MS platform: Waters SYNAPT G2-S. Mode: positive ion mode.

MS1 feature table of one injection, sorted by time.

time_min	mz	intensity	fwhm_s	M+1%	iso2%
6.57	132.011	5.5e2	9	-	-
6.59	536.092	7.4e2	15	-	-
6.59	180.101	5.6e2	13	-	-
6.59	276.072	4.8e2	16	-	-
6.59	174.076	4.6e2	14	-	-
6.60	147.076	9.2e2	12	-	-
6.60	537.084	4.3e2	12	-	-
6.60	167.070	4.1e2	7	-	-
6.62	282.151	1.2e3	8	-	-
6.62	201.123	9.8e2	4	-	-
6.62	227.091	8.6e2	6	-	-
6.64	187.108	1.4e3	14	-	-
6.64	173.092	1.3e3	31	-	-
6.64	379.120	1.3e3	11	-	-
6.64	270.063	7.4e2	20	-	-
6.64	132.102	5.5e2	6	-	-
6.64	289.137	4.4e2	5	-	-
6.64	243.133	4.0e2	6	-	-
6.66	338.170	7.8e2	6	-	-
6.66	141.102	4.7e2	13	-	-
6.67	302.181	1.0e3	5	-	-
6.67	204.141	4.6e2	10	-	-
6.69	610.318	8.6e2	21	47	-
6.69	242.084	5.6e2	8	-	-
6.69	162.055	4.1e2	14	-	-
6.71	362.216	1.7e3	7	23	-
6.71	332.206	1.2e3	5	23	-
6.71	253.150	8.8e2	9	-	-
6.71	191.103	7.1e2	16	-	-
6.72	128.070	9.1e2	20	-	-
6.72	175.082	7.6e2	13	-	-
6.75	332.094	1.1e3	19	-	-
6.75	256.081	7.2e2	6	-	-
6.75	127.039	7.0e2	26	-	-
6.75	197.045	6.7e2	16	-	-
6.75	758.219	4.9e2	15	-	-
6.75	199.144	4.5e2	6	-	-
6.77	247.129	9.0e2	7	-	-
6.77	167.034	8.2e2	15	-	-
6.77	175.144	6.4e2	13	-	-
